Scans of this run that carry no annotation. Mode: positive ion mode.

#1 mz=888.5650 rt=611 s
above 50% of base peak	450.2159
20-50%	421.2317 / 451.2210 / 452.2152 / 664.3181 / 668.3883 / 776.4396 / 888.5664
5-20%	339.2281 / 438.2153 / 665.3157 / 670.3849 / 777.4523 / 778.4438

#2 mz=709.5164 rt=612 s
above 50% of base peak	709.5160
20-50%	707.5779
5-20%	421.2313 / 506.3596
below 5%	246.1843 / 321.1401 / 346.3119 / 394.1472 / 422.2384 / 423.3209 / 450.2197 / 451.2239 / 452.2180 / 507.3589

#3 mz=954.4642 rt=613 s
above 50% of base peak	952.4691 / 954.4622
20-50%	450.2178
5-20%	421.2304 / 438.2136 / 451.2204 / 452.2169 / 453.2209 / 526.2713 / 528.2715 / 840.3435 / 842.3376
below 5%	454.2314 / 841.3448

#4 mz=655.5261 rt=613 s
above 50% of base peak	655.5250
below 5%	147.0781 / 163.1096 / 177.1261 / 233.1868 / 234.1890 / 246.1858 / 247.2038 / 257.1324 / 421.2278 / 450.2148 / 483.3414 / 652.5457 / 653.5416

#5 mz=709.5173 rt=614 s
above 50% of base peak	707.5808 / 709.5193
20-50%	421.2308
5-20%	422.2393 / 450.2159 / 506.3642
below 5%	246.1769 / 311.1022 / 321.1464 / 360.2549 / 423.3213 / 452.2263 / 707.3453 / 707.3890

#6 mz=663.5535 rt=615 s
above 50% of base peak	663.5543
5-20%	450.2185
below 5%	246.1820 / 247.1839 / 267.1548 / 311.2937 / 346.2340 / 377.2107 / 421.2315 / 422.2426 / 451.2213 / 452.2206 / 661.4324 / 661.5190

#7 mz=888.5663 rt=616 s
above 50% of base peak	888.5671
20-50%	450.2177
5-20%	421.2306 / 438.2151 / 451.2213 / 452.2166 / 668.3956
below 5%	453.2213 / 466.2172 / 669.3821 / 776.4370 / 777.4470 / 885.7072 / 886.6887

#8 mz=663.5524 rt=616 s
above 50% of base peak	663.5514
5-20%	450.2188
below 5%	219.1738 / 267.1529 / 311.2919 / 346.2224 / 346.2440 / 421.2335 / 422.2339 / 440.3965 / 451.2185 / 452.2242 / 661.4752 / 661.5374

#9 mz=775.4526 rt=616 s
above 50% of base peak	421.2297
20-50%	377.2041
5-20%	146.9796 / 184.0704 / 321.1427 / 378.2072 / 422.2332 / 595.4693 / 771.5188 / 772.5262 / 773.5888
below 5%	221.0519 / 423.2331 / 454.2144

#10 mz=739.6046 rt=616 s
above 50% of base peak	739.6026
5-20%	341.2579 / 421.2314 / 737.5936
below 5%	246.1865 / 269.1509 / 450.2248 / 474.3812 / 510.2515 / 736.4984 / 736.5646 / 736.6104 / 737.4274 / 737.5114

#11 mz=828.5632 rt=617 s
above 50% of base peak	828.5671
20-50%	645.4850
5-20%	146.9801 / 510.2738 / 646.4875 / 769.4781
below 5%	184.0712 / 450.2180 / 511.2722 / 512.2780 / 623.5023 / 647.4921 / 716.4443 / 770.4786

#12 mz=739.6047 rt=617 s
above 50% of base peak	739.6057
5-20%	737.5865
below 5%	146.9835 / 246.1886 / 269.1495 / 270.1481 / 321.1401 / 341.2636 / 342.2413 / 421.2272 / 422.2254 / 450.2138 / 736.5609 / 736.6156

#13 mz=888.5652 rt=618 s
above 50% of base peak	450.2155 / 888.5638
20-50%	421.2287 / 451.2195 / 452.2133
5-20%	422.2380 / 438.2219 / 668.3983 / 776.4496 / 885.7008 / 886.5650 / 886.7031
below 5%	453.2252 / 886.6312

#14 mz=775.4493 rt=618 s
above 50% of base peak	421.2304
20-50%	377.2053 / 422.2347 / 771.5156 / 772.5172
5-20%	146.9800 / 321.1407 / 378.2100 / 452.2116 / 453.2161 / 595.4655 / 773.5217 / 773.5859
below 5%	719.4622

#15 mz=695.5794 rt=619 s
above 50% of base peak	695.5815
5-20%	299.1824 / 421.2339 / 693.5655
below 5%	246.1876 / 269.1496 / 311.2668 / 321.1465 / 422.2367 / 450.2212 / 451.2355 / 452.2208 / 692.5884 / 693.4034

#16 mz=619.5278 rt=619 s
above 50% of base peak	619.5275
5-20%	177.0463 / 199.0730 / 205.0409 / 222.0688 / 299.1623
below 5%	179.0495 / 206.0472 / 207.0393 / 223.0677 / 399.2522 / 421.2336 / 540.0064 / 617.5135

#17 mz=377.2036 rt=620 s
above 50% of base peak	277.1148 / 377.2038
20-50%	146.9788 / 221.0505 / 321.1423
5-20%	141.0868 / 203.0453 / 222.0552 / 277.0750 / 278.1194
below 5%	177.0294 / 205.0448 / 307.1339 / 322.1133

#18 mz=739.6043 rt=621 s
above 50% of base peak	739.6047
below 5%	246.1823 / 341.2659 / 421.2217 / 450.2126 / 451.2205 / 452.2178 / 453.2206 / 529.4496 / 736.5843 / 737.5787

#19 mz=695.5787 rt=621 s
above 50% of base peak	695.5772
5-20%	421.2278 / 693.5582
below 5%	246.1712 / 269.1493 / 270.1581 / 299.1247 / 299.1775 / 300.1743 / 300.1967 / 321.1401 / 422.2324 / 450.2110 / 692.5534

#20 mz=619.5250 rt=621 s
above 50% of base peak	619.5259
5-20%	177.0478 / 199.0716 / 205.0390 / 207.0406 / 222.0649 / 299.1606 / 539.9970 / 617.5104
below 5%	223.0749 / 399.2424 / 421.2254 / 477.9864 / 617.4611

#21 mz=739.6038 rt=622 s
above 50% of base peak	739.6036
20-50%	452.2155
5-20%	451.2224 / 453.2152
below 5%	246.1836 / 247.1870 / 341.2658 / 424.2227 / 425.2270 / 434.2054 / 435.2095 / 450.2167 / 737.4976 / 737.5863

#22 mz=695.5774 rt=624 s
above 50% of base peak	695.5775
5-20%	693.5647
below 5%	299.1812 / 321.1399 / 421.2287 / 422.2351

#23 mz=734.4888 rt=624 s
above 50% of base peak	450.2156
20-50%	451.2209 / 452.2154
5-20%	246.1838 / 422.2225 / 423.2253 / 424.2188 / 432.2055 / 453.2166
below 5%	247.1856 / 421.2279 / 433.2096 / 434.2036 / 528.4395

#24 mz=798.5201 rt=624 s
above 50% of base peak	450.2164
20-50%	451.2207 / 452.2165
5-20%	331.2978 / 453.2178 / 466.2123 / 468.2224
below 5%	246.1836 / 332.2996 / 454.2282 / 467.2177 / 469.2230 / 470.2251 / 471.2310

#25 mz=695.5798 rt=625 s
above 50% of base peak	695.5797
below 5%	299.1815 / 421.2291 / 693.5647

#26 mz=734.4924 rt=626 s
above 50% of base peak	450.2176
20-50%	422.2230 / 451.2211 / 452.2139
5-20%	184.0706 / 246.1836 / 311.2930 / 421.2328 / 423.2242 / 424.2201 / 432.2076 / 434.2049 / 453.2186
below 5%	380.1383

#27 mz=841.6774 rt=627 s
above 50% of base peak	841.6755
below 5%	146.9796 / 367.2663 / 421.2347 / 442.4044 / 450.2169 / 451.2194 / 452.2078 / 526.2761 / 837.6765 / 838.6829 / 839.5447 / 839.6451 / 839.6719

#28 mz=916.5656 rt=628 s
above 50% of base peak	450.2184
20-50%	451.2213 / 452.2155
5-20%	231.1740 / 453.2177
below 5%	146.9814 / 243.1735 / 246.1849 / 421.2322 / 449.3304 / 454.2329 / 698.3972 / 782.5659 / 916.5782

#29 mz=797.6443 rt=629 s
above 50% of base peak	450.2177 / 797.6469
5-20%	451.2206 / 452.2164 / 466.2126 / 468.2162
below 5%	184.0711 / 331.2969 / 421.2254 / 453.2156 / 467.2064 / 469.2299 / 470.2256 / 795.6285

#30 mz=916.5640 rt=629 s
above 50% of base peak	450.2163
20-50%	451.2190 / 452.2158
5-20%	231.1727 / 453.2191 / 916.5649
below 5%	232.1773 / 261.1810 / 449.3379 / 698.3925 / 782.5490 / 804.4363 / 805.4495 / 886.5590

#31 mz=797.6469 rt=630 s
above 50% of base peak	797.6461
20-50%	450.2166
5-20%	451.2220 / 452.2164
below 5%	184.0700 / 246.1852 / 331.2964 / 453.2131 / 466.2115 / 467.2180 / 468.2215 / 470.2297 / 482.2432 / 795.6256

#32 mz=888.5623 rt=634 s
above 50% of base peak	450.2156
20-50%	451.2211 / 452.2137
5-20%	421.2292 / 453.2187 / 885.6974 / 886.5443 / 886.6962 / 888.5534
below 5%	246.1849 / 422.2277 / 668.3832 / 669.3948 / 670.3863

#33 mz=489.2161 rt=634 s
above 50% of base peak	321.1431 / 421.2301
20-50%	146.9800 / 221.0575 / 422.2345
5-20%	203.0422 / 322.1375 / 421.1314 / 487.3596
below 5%	164.9740 / 199.0745 / 423.2109 / 486.4091 / 486.4966

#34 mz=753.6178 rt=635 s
above 50% of base peak	753.6176
5-20%	184.0709
below 5%	355.2763 / 421.2305 / 450.2131 / 751.6017

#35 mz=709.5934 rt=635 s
above 50% of base peak	709.5894
5-20%	421.2304 / 707.5822
below 5%	246.1825 / 247.1912 / 311.0986 / 311.2675 / 321.1409 / 421.1611 / 422.2238 / 643.5270 / 644.5219 / 706.5563

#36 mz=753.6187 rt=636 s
above 50% of base peak	753.6179
5-20%	184.0716
below 5%	234.1840 / 355.2812 / 421.2321 / 450.2161 / 751.5079 / 751.5962

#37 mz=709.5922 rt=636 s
above 50% of base peak	709.5917
below 5%	246.1824 / 311.0939 / 321.1310 / 421.2320 / 422.2199 / 643.5259 / 707.5844

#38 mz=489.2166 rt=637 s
above 50% of base peak	421.2311
20-50%	221.0559 / 321.1399
5-20%	146.9793 / 203.0394 / 322.1433 / 422.2324 / 487.3622
below 5%	141.0872 / 206.1463 / 323.1391 / 423.2189 / 486.3625 / 486.4101

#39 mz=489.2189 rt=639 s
above 50% of base peak	321.1430 / 421.2284
20-50%	146.9807 / 422.2317
5-20%	203.0457 / 221.0538 / 322.1433 / 487.3307
below 5%	141.0661 / 164.9958 / 199.0810 / 221.0271 / 421.1551 / 486.4778

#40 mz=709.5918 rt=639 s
above 50% of base peak	709.5925
below 5%	421.2259 / 707.5773

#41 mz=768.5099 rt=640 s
above 50% of base peak	450.2156
20-50%	451.2186 / 452.2156
5-20%	246.1835 / 422.2204 / 453.2174 / 768.5139
below 5%	184.0697 / 247.1844 / 423.2252 / 424.2221 / 432.2030 / 433.2095 / 765.6169

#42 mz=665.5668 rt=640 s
above 50% of base peak	665.5668
5-20%	311.2924 / 663.5500
below 5%	190.1249 / 264.2658 / 267.1565 / 271.1756 / 312.2980 / 321.1400 / 394.1503 / 396.1545 / 421.2297 / 662.5695 / 663.4520

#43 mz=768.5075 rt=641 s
above 50% of base peak	450.2156
20-50%	451.2197 / 452.2140
5-20%	246.1827 / 422.2195 / 453.2145 / 768.5098
below 5%	184.0698 / 380.1422 / 423.2188 / 424.2189 / 432.2086 / 434.2037 / 656.3796

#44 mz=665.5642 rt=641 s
above 50% of base peak	665.5643
5-20%	311.2900 / 663.5506
below 5%	264.2594 / 267.1498 / 283.2592 / 312.2978 / 321.1423 / 394.1577 / 396.1517 / 397.1586 / 421.2256 / 422.2328 / 662.5160

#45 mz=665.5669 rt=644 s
above 50% of base peak	665.5672
below 5%	311.2899 / 421.2280 / 663.5533

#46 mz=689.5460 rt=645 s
above 50% of base peak	689.5470
5-20%	421.2321 / 422.2284
below 5%	219.1711 / 311.2887 / 312.2992 / 321.1380 / 355.2734 / 371.2618 / 450.2165 / 686.4323 / 686.5261 / 686.5808 / 687.5770

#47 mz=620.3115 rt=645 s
above 50% of base peak	199.0708 / 205.0401 / 222.0659
20-50%	177.0486 / 207.0413 / 299.1606 / 399.2526
5-20%	206.0480 / 223.0725 / 224.0644 / 264.2538 / 421.2351 / 558.0134 / 617.5694

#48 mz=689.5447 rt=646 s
above 50% of base peak	689.5456
5-20%	421.2289 / 450.2157
below 5%	146.9819 / 221.0577 / 311.2968 / 321.1441 / 355.2810 / 356.2831 / 422.2280 / 686.4616 / 686.5603 / 687.4739 / 687.5767

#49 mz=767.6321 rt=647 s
above 50% of base peak	450.2163 / 767.6346
20-50%	451.2197 / 452.2183
5-20%	184.0729 / 246.1802 / 453.2131 / 765.6200
below 5%	146.9789 / 369.2946 / 380.1352 / 421.2356 / 422.2116 / 450.0961

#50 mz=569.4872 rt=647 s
above 50% of base peak	421.2311 / 569.4877
20-50%	321.1338
5-20%	146.9834 / 169.0653 / 172.1992 / 173.0670 / 174.1512 / 360.2457 / 361.2584 / 377.1937 / 421.1431 / 422.2300 / 450.2212

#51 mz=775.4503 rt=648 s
above 50% of base peak	421.2303
20-50%	377.2050
5-20%	146.9807 / 321.1417 / 378.2056 / 422.2331 / 595.4627
below 5%	184.0717 / 203.0440 / 221.0553 / 277.1152 / 322.1462 / 423.2368 / 719.4644

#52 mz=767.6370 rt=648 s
above 50% of base peak	450.2161 / 767.6342
20-50%	451.2222 / 452.2206
5-20%	184.0705 / 453.2165 / 765.6373
below 5%	146.9779 / 246.1824 / 247.1894 / 369.2972 / 421.2335 / 422.2156 / 450.0580

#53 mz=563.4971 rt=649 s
above 50% of base peak	563.4980
5-20%	167.1175 / 360.2499 / 560.5179 / 561.3849 / 561.5322
below 5%	124.0830 / 137.1349 / 166.0851 / 169.1082 / 308.1663 / 327.3420 / 560.3801 / 561.4442

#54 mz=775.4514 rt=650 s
above 50% of base peak	421.2314
20-50%	321.1439 / 377.2043 / 422.2346
5-20%	146.9806 / 378.2086
below 5%	184.0744 / 221.0555 / 277.1150 / 322.1487 / 423.2388 / 573.4894 / 595.4662 / 719.4540

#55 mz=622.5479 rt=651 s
above 50% of base peak	622.5472
5-20%	199.0713 / 205.0424
below 5%	177.0439 / 179.0422 / 207.0399 / 222.0665 / 224.0644 / 299.1600 / 399.2511 / 421.2300 / 540.0206 / 619.5314 / 620.5356

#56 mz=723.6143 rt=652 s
above 50% of base peak	723.6135
5-20%	421.2316 / 452.2145 / 721.6052
below 5%	246.1790 / 327.2462 / 422.2344 / 450.2162 / 451.2258 / 453.2208 / 685.4268 / 720.4963 / 720.6205 / 721.4872

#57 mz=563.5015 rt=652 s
above 50% of base peak	563.5053
5-20%	167.1226 / 561.4076 / 561.5071
below 5%	124.0871 / 147.0818 / 165.1122 / 166.0966 / 283.2503 / 360.2483 / 433.2656 / 484.3522 / 560.4955 / 561.3215

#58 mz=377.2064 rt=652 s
above 50% of base peak	221.0556 / 277.1178 / 377.2043
20-50%	146.9806 / 321.1412
5-20%	141.0901 / 177.0285 / 203.0363 / 222.0589 / 278.1198
below 5%	241.1655 / 277.0329 / 321.0888 / 322.1487

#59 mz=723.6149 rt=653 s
above 50% of base peak	723.6137
5-20%	452.2184
below 5%	246.1808 / 321.1515 / 421.2375 / 450.2133 / 451.2171 / 452.1219 / 453.2227 / 454.2176 / 720.5491 / 721.4823 / 721.5770 / 721.6132

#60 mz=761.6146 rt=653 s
above 50% of base peak	184.0723
5-20%	185.0769 / 761.6216
below 5%	186.0763 / 311.2931 / 321.1382 / 421.2273 / 422.2376 / 450.2239 / 451.2228 / 452.2219 / 758.5649 / 759.5942

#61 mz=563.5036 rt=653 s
above 50% of base peak	563.5041
5-20%	124.0665 / 165.1081 / 166.0993 / 167.1171 / 167.1468 / 298.3380 / 360.2373 / 360.2580 / 421.2371 / 560.4181 / 561.3956 / 561.4619 / 561.5352

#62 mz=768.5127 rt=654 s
above 50% of base peak	450.2185
20-50%	451.2215 / 452.2184
5-20%	453.2221
below 5%	246.1850 / 454.2285 / 768.5119

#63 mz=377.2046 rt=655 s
above 50% of base peak	277.1155 / 377.2044
20-50%	146.9821 / 221.0551 / 321.1440
5-20%	141.0810 / 203.0437 / 222.0600 / 278.1277
below 5%	177.0327 / 231.1774 / 277.0618 / 279.1211 / 322.1488

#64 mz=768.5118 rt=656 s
above 50% of base peak	450.2181
20-50%	451.2217 / 452.2169
5-20%	453.2223
below 5%	246.1838 / 454.2255 / 768.5151

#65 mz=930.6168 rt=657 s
above 50% of base peak	450.2170 / 510.2749 / 930.6155
20-50%	668.3954
5-20%	451.2238 / 452.2195 / 511.2769 / 656.3945 / 669.3823 / 670.3846 / 706.3587 / 762.4304 / 818.4946 / 819.4975

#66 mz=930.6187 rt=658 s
above 50% of base peak	450.2191 / 510.2742 / 930.6165
20-50%	246.1833 / 421.2288 / 451.2228 / 818.4987
5-20%	438.2253 / 452.2231 / 511.2806 / 668.3769 / 706.3625 / 819.4923 / 820.4978

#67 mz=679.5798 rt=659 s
above 50% of base peak	679.5815
5-20%	677.5770
below 5%	177.0435 / 205.0427 / 207.0438 / 269.1400 / 278.1939 / 279.1929 / 282.1206 / 288.1201 / 321.1438 / 421.2296 / 422.2305 / 677.4601

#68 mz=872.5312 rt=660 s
above 50% of base peak	146.9799 / 450.2149 / 804.5486
20-50%	451.2185 / 452.2130 / 621.4828 / 622.4839 / 745.4772 / 746.4778 / 805.5543
5-20%	749.5101 / 808.5812 / 869.6761 / 870.6927

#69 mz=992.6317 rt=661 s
above 50% of base peak	450.2169 / 992.6305
20-50%	421.2340 / 452.2209
5-20%	331.1654 / 422.2267 / 450.1288 / 451.2120 / 668.3882 / 880.4857 / 990.5505 / 990.6537 / 990.6945 / 990.7483

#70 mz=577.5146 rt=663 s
above 50% of base peak	577.5133
below 5%	179.0225 / 199.0605 / 205.0264 / 246.1842 / 255.1297 / 271.1642 / 337.1385 / 355.2107 / 574.5391 / 575.3322 / 575.4181 / 575.4902 / 575.5413

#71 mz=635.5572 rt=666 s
above 50% of base peak	635.5563
20-50%	238.0987
5-20%	207.0557 / 264.2655 / 311.2873 / 421.2269 / 633.5135 / 633.5395
below 5%	220.0848 / 238.2558 / 240.0978 / 247.1838 / 250.2610 / 283.2671

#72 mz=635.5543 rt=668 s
above 50% of base peak	635.5543
5-20%	238.0952 / 264.2671 / 633.5466
below 5%	125.0146 / 207.0542 / 220.0806 / 240.0763 / 240.0968 / 246.1816 / 283.2569 / 311.2873 / 421.2132 / 633.4289

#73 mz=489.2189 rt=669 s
above 50% of base peak	321.1420 / 421.2304
20-50%	146.9813 / 221.0533 / 422.2330
5-20%	203.0427 / 322.1443
below 5%	141.0783 / 199.0718 / 203.0121 / 222.0551 / 423.2383 / 487.3143 / 487.3707

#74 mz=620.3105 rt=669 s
above 50% of base peak	205.0407
20-50%	177.0442 / 199.0724 / 207.0385 / 222.0667 / 224.0661 / 299.1606 / 540.0084
5-20%	204.0564 / 206.0449 / 223.0710 / 399.2476 / 421.2205 / 617.5742

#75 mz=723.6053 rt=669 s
above 50% of base peak	723.6086
5-20%	421.2263 / 685.4486 / 721.5889
below 5%	246.1816 / 321.1475 / 323.1531 / 327.2302 / 422.1912 / 422.2119 / 423.2325 / 721.4815 / 721.5330 / 721.6639

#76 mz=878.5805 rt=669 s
above 50% of base peak	466.2115
20-50%	467.2148 / 468.2121
5-20%	146.9770 / 450.2151 / 451.2188 / 452.2200 / 466.1154 / 625.5118 / 627.5248 / 749.5105 / 808.5860 / 809.5787 / 810.5919

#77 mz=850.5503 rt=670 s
above 50% of base peak	146.9806 / 782.5684
20-50%	450.2165 / 599.4994 / 600.5145 / 723.4862 / 724.4881 / 783.5777
5-20%	421.2238 / 451.2122 / 577.5089 / 784.5822 / 848.5666 / 848.6210

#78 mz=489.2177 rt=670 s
above 50% of base peak	321.1428 / 421.2295
20-50%	146.9794 / 221.0509
5-20%	203.0416 / 322.1353 / 422.2368 / 487.3555
below 5%	141.0851 / 164.9932 / 323.1527 / 421.1178 / 423.2406 / 486.4084

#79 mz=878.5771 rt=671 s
above 50% of base peak	466.2118
20-50%	450.2189 / 467.2151 / 468.2107
5-20%	146.9783 / 451.2212 / 452.2201 / 625.5124 / 749.5057 / 751.5179 / 808.5770 / 809.5796 / 810.5989 / 811.5997

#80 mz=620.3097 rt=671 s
above 50% of base peak	199.0695 / 205.0378
20-50%	207.0383 / 222.0648 / 299.1613 / 421.2275
5-20%	143.0068 / 177.0327 / 206.0499 / 223.0680 / 224.0662 / 399.2528 / 539.9968 / 618.5580

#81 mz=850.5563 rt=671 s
above 50% of base peak	146.9811 / 782.5696
20-50%	450.2213 / 723.4854 / 783.5723
5-20%	421.2285 / 451.2072 / 452.2225 / 577.5140 / 599.4905 / 671.4932 / 724.5072 / 779.5339 / 848.5930

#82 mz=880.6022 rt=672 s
above 50% of base peak	466.2120
20-50%	467.2157 / 468.2127
5-20%	146.9807 / 450.2174 / 451.2184 / 452.2198 / 469.2115 / 810.6028 / 811.6019
below 5%	246.1838 / 453.2288 / 751.5214 / 808.5720

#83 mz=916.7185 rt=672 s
above 50% of base peak	916.7164
5-20%	146.9788 / 421.2266 / 450.2168 / 451.2242 / 452.2224 / 782.5652
below 5%	599.5034 / 723.4802 / 778.5466 / 783.5739 / 913.6483 / 914.6534 / 914.6970

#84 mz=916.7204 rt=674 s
above 50% of base peak	916.7180
5-20%	146.9811 / 450.2201 / 451.2180 / 452.2224 / 782.5712 / 914.6560
below 5%	421.2326 / 437.1727 / 450.1646 / 599.5081 / 778.5280 / 913.6966 / 913.7629

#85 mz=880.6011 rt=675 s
above 50% of base peak	466.2117
20-50%	467.2187 / 468.2118
5-20%	146.9800 / 450.2192 / 451.2223 / 452.2222 / 469.2162 / 810.5920
below 5%	246.1835 / 453.2281 / 627.5375 / 751.5169 / 811.6074

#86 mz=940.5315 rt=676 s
above 50% of base peak	804.5497
20-50%	146.9783 / 421.2348 / 450.2131 / 452.2164 / 621.4887 / 622.4841 / 745.4769 / 746.4847 / 805.5515 / 808.5804
5-20%	526.2715 / 527.2734 / 599.4968

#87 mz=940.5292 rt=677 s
above 50% of base peak	621.4844 / 745.4749 / 804.5558
20-50%	146.9811 / 450.2130 / 452.2156 / 526.2657 / 622.4862 / 745.4346 / 805.5461 / 808.5732
5-20%	451.2304 / 625.5157 / 746.4893

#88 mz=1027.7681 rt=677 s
above 50% of base peak	967.7219 / 968.7178 / 1027.7767
20-50%	421.2336 / 450.2154 / 907.6606 / 908.6761 / 969.7205
5-20%	422.2425 / 452.2186 / 804.5495 / 828.5580 / 968.5961 / 1025.8019

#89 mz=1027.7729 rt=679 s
above 50% of base peak	907.6583 / 967.7164 / 968.7163 / 1027.7644
20-50%	421.2319 / 908.6621 / 969.7203
5-20%	450.2005 / 451.2138 / 452.2140 / 909.6738 / 969.6793 / 970.7472 / 1025.7374

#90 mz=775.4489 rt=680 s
above 50% of base peak	421.2304
20-50%	377.2047
5-20%	146.9802 / 321.1399 / 378.2089 / 422.2350
below 5%	184.0719 / 203.0432 / 221.0537 / 322.1493 / 421.1424 / 423.2354 / 595.4688 / 719.4537

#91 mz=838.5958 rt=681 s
above 50% of base peak	311.1993 / 367.2609
20-50%	368.2651 / 472.3347
5-20%	146.9774 / 184.0719 / 268.2943 / 312.2036 / 367.1998 / 421.2308 / 438.2184 / 450.2207 / 473.3343 / 474.3277

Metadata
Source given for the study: animalia
Mass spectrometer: maXis
Preparation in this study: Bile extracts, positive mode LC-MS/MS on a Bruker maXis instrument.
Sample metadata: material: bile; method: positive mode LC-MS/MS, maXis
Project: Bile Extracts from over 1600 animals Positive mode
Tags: Bile Acids, Animals, Bile Salts
